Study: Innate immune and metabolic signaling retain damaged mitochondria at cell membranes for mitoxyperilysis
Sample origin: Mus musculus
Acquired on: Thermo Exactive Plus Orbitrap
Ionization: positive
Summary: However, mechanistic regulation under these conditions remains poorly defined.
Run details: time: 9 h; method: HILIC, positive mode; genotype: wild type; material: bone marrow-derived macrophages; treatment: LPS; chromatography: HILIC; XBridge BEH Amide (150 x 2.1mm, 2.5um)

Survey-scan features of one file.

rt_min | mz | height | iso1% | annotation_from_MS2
5.84 | 140.0817 | 4.6e6 | - |
5.84 | 100.0630 | 4.5e6 | - |
5.84 | 139.0739 | 3.9e6 | - |
5.88 | 81.0446 | 3.6e7 | - |
6.51 | 187.1438 | 5.7e7 | 9 |
6.55 | 83.0602 | 8.8e6 | 4 | C4H7N2+
6.59 | 81.0447 | 3.9e7 | 4 |
6.59 | 98.0712 | 1.1e7 | - | C4H8N3+
6.59 | 149.0820 | 6.2e6 | 8 |
6.59 | 60.0446 | 5.7e6 | - |
6.59 | 297.2778 | 5.6e6 | - |
6.59 | 67.0291 | 5.5e6 | 4 |
6.59 | 272.2657 | 3.8e6 | - |
6.62 | 85.0395 | 3.1e7 | 3 |
6.62 | 84.0555 | 7.1e6 | - |
6.62 | 100.0630 | 5.8e6 | - |
6.62 | 72.0682 | 3.9e6 | - |
6.81 | 84.0555 | 8.7e6 | - |
6.96 | 123.0789 | 1.6e8 | 6 |
6.96 | 82.0524 | 1.1e8 | 4 |
6.96 | 271.2623 | 2.2e7 | - | C17H35O2+
6.96 | 167.0925 | 9.3e6 | 8 |
6.96 | 149.0820 | 6.8e6 | 6 |
7.00 | 124.0867 | 2.2e8 | 7 |
7.00 | 99.0552 | 9.9e6 | - | C4H7N2O+
7.00 | 140.0817 | 6.3e6 | 6 |
7.00 | 139.0739 | 6.0e6 | 6 |
7.00 | 67.0291 | 6.0e6 | - |
7.00 | 179.0925 | 3.8e6 | - |
7.15 | 163.0976 | 1.4e7 | 7 | C8H11N4+
7.22 | 126.1276 | 3.9e6 | - |
7.60 | 167.1541 | 1.6e7 | 11 | C10H19N2+
7.60 | 169.1697 | 4.9e6 | 12 | C10H21N2+
7.64 | 187.1439 | 3.4e7 | 9 |
7.64 | 98.0963 | 1.0e7 | - | C6H12N+
7.71 | 84.0555 | 3.5e6 | - |
7.82 | 85.0759 | 4.8e6 | - | C4H9N2+
7.90 | 156.1381 | 1.2e7 | 10 |
7.90 | 217.1042 | 3.4e6 | 7 |
7.94 | 145.1698 | 1.3e7 | 8 | C8H21N2+
7.94 | 150.1276 | 1.1e7 | - | C10H16N+
7.94 | 124.1119 | 8.7e6 | 10 | C8H14N+
7.94 | 193.1698 | 8.6e6 | - | C12H21N2+
8.05 | 173.0782 | 3.4e6 | 7 |
8.13 | 355.0623 | 4.8e6 | 17 |
8.35 | 123.0552 | 4.3e7 | 7 | C6H7N2O+
8.35 | 117.1385 | 5.2e6 | 7 |
8.81 | 298.0960 | 2.6e7 | 12 | 5'-methylthioadenosine, C11H15N5O3S [M+H]+
9.20 | 80.9478 | 1.2e7 | - |
9.20 | 82.9448 | 4.1e6 | - |
9.28 | 380.1627 | 1.1e7 | 18 | C18H26N3O4S+
9.28 | 168.0653 | 3.3e6 | - |
9.32 | 160.0425 | 1.1e7 | 6 |
9.32 | 335.1050 | 7.6e6 | 18 | Penicillin G, C16H18N2O4S [M+H]+
9.32 | 123.0790 | 6.3e6 | - |
9.32 | 82.0525 | 4.7e6 | - |
9.32 | 176.0704 | 4.6e6 | 12 |
9.36 | 174.9976 | 1.3e7 | 5 |
9.36 | 357.0868 | 7.2e6 | 18 |
9.40 | 185.1146 | 7.1e7 | 9 |
9.40 | 196.9795 | 7.2e6 | 6 |
9.67 | 281.0947 | 5.9e6 | 13 |
9.67 | 339.2883 | 3.4e6 | 21 |
9.91 | 786.5976 | 5.5e6 | 48 | PC 36:2, C44H84NO8P [M+H]+
9.91 | 758.5661 | 3.5e6 | 52 |
9.95 | 760.5816 | 1.0e7 | 45 | PC 34:1, C42H82NO8P [M+H]+
9.98 | 732.5514 | 6.3e6 | 44 |
9.98 | 734.5676 | 3.8e6 | 43 |
10.02 | 706.5355 | 3.6e6 | 41 | PC 30:0, C38H76NO8P [M+H]+
10.14 | 170.0809 | 3.9e7 | 8 | C8H11NO3 [M+H]+
10.18 | 152.0704 | 6.5e6 | 9 | C8H10NO2+
10.34 | 61.0398 | 3.3e6 | - |
10.38 | 703.5720 | 8.0e7 | 44 |
10.38 | 725.5541 | 1.0e7 | 41 |
10.38 | 184.0731 | 3.3e6 | 6 |
10.45 | 675.5404 | 5.0e6 | 40 | SM 32:1;O2, C37H75N2O6P [M+H]+
10.45 | 488.2996 | 4.3e6 | 31 |
10.49 | 415.2102 | 1.1e7 | 27 |
10.49 | 400.3408 | 6.2e6 | 26 | C23H46NO4+
10.49 | 284.3303 | 5.3e6 | 20 | C19H42N+
10.49 | 432.2368 | 5.3e6 | 27 |
10.49 | 460.2682 | 3.7e6 | 29 |
10.49 | 473.2635 | 3.7e6 | 30 |
10.53 | 351.3489 | 4.1e6 | 23 |
10.61 | 242.2835 | 3.9e8 | 17 | C16H36N+
10.61 | 519.5369 | 1.5e7 | 33 |
10.73 | 491.5056 | 1.4e7 | 31 |
10.73 | 372.3096 | 3.3e6 | 20 |
10.77 | 463.4742 | 1.3e7 | 28 |
10.77 | 813.6812 | 5.8e6 | 51 | SM 42:2;O2, C47H93N2O6P [M+H]+
10.77 | 466.3281 | 5.1e6 | 25 |
10.81 | 731.6034 | 4.0e6 | 47 | SM 36:1;O2, C41H83N2O6P [M+H]+
10.84 | 214.2525 | 4.6e8 | 15 |
10.84 | 228.2680 | 8.6e7 | 16 | C15H34N+
10.84 | 464.3125 | 8.2e6 | 26 |
10.84 | 627.5325 | 7.4e6 | 40 |
10.84 | 725.5541 | 4.0e6 | 48 |
10.84 | 323.3176 | 3.8e6 | 20 |
10.88 | 703.5718 | 1.4e8 | 43 |
10.88 | 184.0730 | 5.7e6 | 4 |
